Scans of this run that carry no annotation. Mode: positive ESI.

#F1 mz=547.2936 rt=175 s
MINOR, ≤ 10 %	324.903	445.028	232.980	146.875	488.277	353.260	295.183
INTERMEDIATE, 10–50 %	427.012	547.300	487.026
DOMINANT, > 50 %	217.017

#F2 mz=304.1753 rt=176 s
MINOR, ≤ 10 %	184.027	69.035	262.973	262.989	199.168	287.213	111.116	104.991
INTERMEDIATE, 10–50 %	287.152	98.975
DOMINANT, > 50 %	113.059

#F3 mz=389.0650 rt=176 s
MINOR, ≤ 10 %	389.062	134.979
INTERMEDIATE, 10–50 %	116.967	371.055
DOMINANT, > 50 %	195.036

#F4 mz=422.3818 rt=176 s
MINOR, ≤ 10 %	133.085	387.346	149.027	195.042
INTERMEDIATE, 10–50 %	405.353	151.096	89.060
DOMINANT, > 50 %	319.285

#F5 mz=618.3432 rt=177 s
MINOR, ≤ 10 %	397.192	560.349	531.931	263.127	184.073	411.177	337.249	261.121	133.063	195.035	529.566	59.060
INTERMEDIATE, 10–50 %	88.076	119.087
DOMINANT, > 50 %	618.341	531.267

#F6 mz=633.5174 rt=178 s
MINOR, ≤ 10 %	353.191	534.272	616.471	573.314	534.357	355.245	513.309	116.966	103.085	355.219	100.114	573.274	101.116	133.058	299.131	120.100	119.085
INTERMEDIATE, 10–50 %	59.063	195.035
DOMINANT, > 50 %	633.513

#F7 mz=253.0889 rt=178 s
MINOR, ≤ 10 %	134.980
INTERMEDIATE, 10–50 %	59.063	253.090
DOMINANT, > 50 %	195.036	116.968

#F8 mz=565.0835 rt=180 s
MINOR, ≤ 10 %	565.077	310.995	353.043
INTERMEDIATE, 10–50 %	195.036	329.005
DOMINANT, > 50 %	371.053

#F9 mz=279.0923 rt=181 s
MINOR, ≤ 10 %	219.092	177.008	173.053	219.023	177.044	205.087	116.985	158.010
INTERMEDIATE, 10–50 %	158.997	201.047	159.034	149.024	219.055
DOMINANT, > 50 %	279.091	98.976

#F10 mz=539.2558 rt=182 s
MINOR, ≤ 10 %	223.156	498.301	184.068	175.017	231.076	253.115	195.031	184.085
INTERMEDIATE, 10–50 %	483.190	522.430	131.085	373.094	504.394	504.414	131.046	185.077	107.049	158.081	522.413
DOMINANT, > 50 %	159.080	371.059	477.244

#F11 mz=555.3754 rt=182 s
MINOR, ≤ 10 %	59.061	355.085	538.143	520.136	281.043	299.059	208.031	281.062	285.011	267.983	390.968	225.038	538.446	298.095	434.981	300.305
INTERMEDIATE, 10–50 %	555.379	355.066	371.101	223.065	282.051	266.996	224.069	207.032	267.996	297.079
DOMINANT, > 50 %	356.070	372.097

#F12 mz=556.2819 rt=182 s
MINOR, ≤ 10 %	483.188	556.285	372.093	231.079	225.060	283.050	355.071	175.017
INTERMEDIATE, 10–50 %	373.100	159.079	357.064
DOMINANT, > 50 %	539.253

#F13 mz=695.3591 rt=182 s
MINOR, ≤ 10 %	59.063	535.324	355.223	637.355	580.561	59.073	579.549	582.248
INTERMEDIATE, 10–50 %	580.538	635.231	635.483	635.432	635.454
DOMINANT, > 50 %	695.355

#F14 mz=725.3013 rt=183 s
MINOR, ≤ 10 %	427.007	116.967	603.021	621.029	621.058	531.277
INTERMEDIATE, 10–50 %	725.301
DOMINANT, > 50 %	195.035

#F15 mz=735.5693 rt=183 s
MINOR, ≤ 10 %	195.037
DOMINANT, > 50 %	379.283

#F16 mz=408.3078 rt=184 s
MINOR, ≤ 10 %	195.122	206.150	248.159	220.165	164.104	391.339	192.134	222.184	94.026	150.087	278.209	249.169	149.027	122.059
INTERMEDIATE, 10–50 %	266.173	362.300	406.289	81.019	178.119
DOMINANT, > 50 %	250.178	408.308	221.175

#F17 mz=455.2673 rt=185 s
MINOR, ≤ 10 %	335.225	232.979	261.119
INTERMEDIATE, 10–50 %	395.248	339.219
DOMINANT, > 50 %	321.209	455.266

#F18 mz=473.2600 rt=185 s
MINOR, ≤ 10 %	59.064	237.084	232.984	390.987	201.048	412.928	209.147
INTERMEDIATE, 10–50 %	473.260	116.969	244.189
DOMINANT, > 50 %	88.076	195.035	279.092

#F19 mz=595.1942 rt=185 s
MINOR, ≤ 10 %	524.469	542.447	559.470	414.962	391.345	535.203	515.378
INTERMEDIATE, 10–50 %	578.489	401.199	578.469	542.464	577.468	392.369	59.062
DOMINANT, > 50 %	560.473	595.196

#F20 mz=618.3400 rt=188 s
MINOR, ≤ 10 %	184.076	263.132	397.217	463.204	397.188	411.175	482.165	307.116	424.274	560.311	464.206	133.062	337.229	195.041	338.244
INTERMEDIATE, 10–50 %	88.078	556.200	119.086
DOMINANT, > 50 %	618.341	531.271

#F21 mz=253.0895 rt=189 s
MINOR, ≤ 10 %	134.979	88.938
INTERMEDIATE, 10–50 %	59.063	253.090
DOMINANT, > 50 %	195.037	116.969

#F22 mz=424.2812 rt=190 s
MINOR, ≤ 10 %	96.998	363.964	325.295	325.318	230.238	149.135	407.332	127.115
INTERMEDIATE, 10–50 %	389.344	149.023	407.355	323.224	133.089	266.158	265.137	89.065	195.038	422.275	407.318	101.011
DOMINANT, > 50 %	424.286	239.150	237.148

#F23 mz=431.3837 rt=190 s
MINOR, ≤ 10 %	321.216	134.978	244.190	321.197	395.248	152.987	353.210
INTERMEDIATE, 10–50 %	116.969	431.387
DOMINANT, > 50 %	237.082	195.037

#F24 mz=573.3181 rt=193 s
MINOR, ≤ 10 %	133.100	411.050	379.310	379.269	411.028	116.969	379.290	511.196	397.196	411.177	453.189	556.463	520.497	295.177	555.443	556.426	519.436	513.283	469.238	201.049	538.493	513.308	307.115
INTERMEDIATE, 10–50 %	195.036	161.133	119.087
DOMINANT, > 50 %	573.320	217.017

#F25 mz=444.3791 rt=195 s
MINOR, ≤ 10 %	341.234	409.365	384.279	327.209	384.261	250.179	325.230	83.086	409.277	323.251
INTERMEDIATE, 10–50 %	100.113	444.375	309.208	384.243	59.062	323.228	328.225	383.249	342.241
DOMINANT, > 50 %	310.213	324.230

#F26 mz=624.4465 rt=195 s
INTERMEDIATE, 10–50 %	165.090	607.414
DOMINANT, > 50 %	431.385	624.444

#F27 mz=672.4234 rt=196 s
MINOR, ≤ 10 %	612.175	547.044	559.076	637.509	637.203	399.226	314.205	531.042	467.374	573.311	637.453	294.211	504.969	483.357	133.100	165.090	599.256
INTERMEDIATE, 10–50 %	573.327	559.057	195.035	547.017	411.151	161.130	518.984	475.022	459.277	399.249
DOMINANT, > 50 %	672.425

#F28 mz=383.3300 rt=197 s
INTERMEDIATE, 10–50 %	341.236
DOMINANT, > 50 %	323.225	383.331

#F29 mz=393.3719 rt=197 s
MINOR, ≤ 10 %	334.287	195.037	59.061	115.069	376.282	167.036	201.043	113.061	160.078	150.035
INTERMEDIATE, 10–50 %	376.250	350.988	351.301	351.224
DOMINANT, > 50 %	352.312	217.019	149.022

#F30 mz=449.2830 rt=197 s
MINOR, ≤ 10 %	104.992	59.064
INTERMEDIATE, 10–50 %	449.284	389.261
DOMINANT, > 50 %	367.283

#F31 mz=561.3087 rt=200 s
MINOR, ≤ 10 %	367.282	501.163	501.281
INTERMEDIATE, 10–50 %	561.308
DOMINANT, > 50 %	217.017

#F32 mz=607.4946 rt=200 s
MINOR, ≤ 10 %	547.269	413.266	341.248	341.232	590.424	549.344	547.170	59.062	217.020	367.270	322.990	563.280
INTERMEDIATE, 10–50 %	547.249	323.254
DOMINANT, > 50 %	323.227	607.495

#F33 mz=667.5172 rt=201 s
MINOR, ≤ 10 %	625.515	383.252	341.237	324.238	607.452	473.366	563.275	401.260	610.965	607.563	322.189	195.029	327.217
INTERMEDIATE, 10–50 %	607.495	309.212
DOMINANT, > 50 %	667.514	323.226

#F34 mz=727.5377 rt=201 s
MINOR, ≤ 10 %	727.544	383.252	441.986
INTERMEDIATE, 10–50 %	443.269	607.498	309.211	323.226
DOMINANT, > 50 %	667.515

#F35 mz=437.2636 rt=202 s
MINOR, ≤ 10 %	149.024	195.035	420.317	316.989	317.025	377.032	377.048	243.096	420.365	214.949	379.125	195.044	98.975	323.117
INTERMEDIATE, 10–50 %	59.063	274.976	402.317
DOMINANT, > 50 %	437.266	256.966

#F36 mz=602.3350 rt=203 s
MINOR, ≤ 10 %	482.213	220.166	222.180	294.182	164.105	415.207	249.170	206.149	81.020	294.167	585.448	179.126
INTERMEDIATE, 10–50 %	266.172	362.305
DOMINANT, > 50 %	602.336	217.017	408.306	221.175	250.177

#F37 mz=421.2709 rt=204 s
MINOR, ≤ 10 %	262.989	198.954	403.360	178.896	360.966	339.205	83.085
INTERMEDIATE, 10–50 %	113.001	338.957	300.990	275.004
DOMINANT, > 50 %	169.028	256.997	421.270

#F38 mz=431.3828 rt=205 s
MINOR, ≤ 10 %	312.288	228.196	161.037	147.111	152.987	244.189	134.978
INTERMEDIATE, 10–50 %	116.971	431.380
DOMINANT, > 50 %	237.084	195.037

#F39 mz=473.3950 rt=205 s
MINOR, ≤ 10 %	70.067	279.127	244.186	116.970	237.094	201.046
INTERMEDIATE, 10–50 %	195.036	279.092	59.064	237.081
DOMINANT, > 50 %	473.394	88.077

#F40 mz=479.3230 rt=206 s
MINOR, ≤ 10 %	418.939	256.963	315.027
INTERMEDIATE, 10–50 %	314.987	195.030
DOMINANT, > 50 %	479.324	59.063

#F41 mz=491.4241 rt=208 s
MINOR, ≤ 10 %	373.047	369.132	250.081	101.121	433.378
INTERMEDIATE, 10–50 %	409.292	379.169	195.031	100.112	435.219	431.170	431.215	214.967	431.260
DOMINANT, > 50 %	59.063	431.241

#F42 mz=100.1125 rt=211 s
MINOR, ≤ 10 %	53.042
DOMINANT, > 50 %	55.058	83.087	100.115

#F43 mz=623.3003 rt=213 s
MINOR, ≤ 10 %	195.039	561.264	561.280	563.255	329.014	456.922	570.499	526.427	519.144	458.952
INTERMEDIATE, 10–50 %	371.059	59.063
DOMINANT, > 50 %	623.299

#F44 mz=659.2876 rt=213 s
MINOR, ≤ 10 %	133.085	650.962	473.023	539.284	599.184	551.089	623.436	599.158	465.218	397.192	177.116	539.251	195.036	147.120	537.168	131.068	284.297	59.065	175.088
INTERMEDIATE, 10–50 %	555.254	599.249
DOMINANT, > 50 %	659.284

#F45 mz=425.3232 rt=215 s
MINOR, ≤ 10 %	239.140	201.056	240.151	57.074	321.040	161.129	304.903	116.968	195.041	408.242	407.372	133.095	267.179	262.898	390.331	59.062	238.997	195.028	342.977	311.211	278.992
INTERMEDIATE, 10–50 %	313.178	257.116
DOMINANT, > 50 %	425.319	365.328

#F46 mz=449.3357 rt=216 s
MINOR, ≤ 10 %	197.042	116.966	387.085	255.100	341.311	129.055	414.373	396.325	256.968	255.158	414.351	279.236	272.991
INTERMEDIATE, 10–50 %	414.328	342.326	195.033
DOMINANT, > 50 %	432.340	449.341	59.063	342.306

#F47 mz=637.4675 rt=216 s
MINOR, ≤ 10 %	195.035	515.224	443.367	576.415	443.250	577.424	577.316	601.418	59.062	517.259	133.084	629.453	177.111	89.060	579.430	575.310	525.168	503.284	341.361	397.269	525.197	279.028	337.020	385.362
INTERMEDIATE, 10–50 %	581.248	628.955	443.342
DOMINANT, > 50 %	637.468

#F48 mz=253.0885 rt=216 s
MINOR, ≤ 10 %	253.091	134.979	88.938
INTERMEDIATE, 10–50 %	59.063
DOMINANT, > 50 %	195.037	116.969

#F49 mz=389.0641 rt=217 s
MINOR, ≤ 10 %	389.063	134.979
INTERMEDIATE, 10–50 %	116.968	371.052
DOMINANT, > 50 %	195.036

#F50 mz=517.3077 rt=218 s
MINOR, ≤ 10 %	458.291
INTERMEDIATE, 10–50 %	341.234	397.263
DOMINANT, > 50 %	457.281	323.225

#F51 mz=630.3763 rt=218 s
MINOR, ≤ 10 %	372.105	119.085	568.232	570.225	263.117	355.061	355.076	195.035	282.049	133.065	119.093	343.012	371.117	355.092	283.044	441.310	243.100	225.050
INTERMEDIATE, 10–50 %	373.094	397.208	357.073	371.099	447.115	356.075	100.113	595.162
DOMINANT, > 50 %	630.382	531.276

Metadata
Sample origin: Homo sapiens
Clinical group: bipolar disorder (type I)
Material: fasted plasma
Method: positive mode QTOF
Project: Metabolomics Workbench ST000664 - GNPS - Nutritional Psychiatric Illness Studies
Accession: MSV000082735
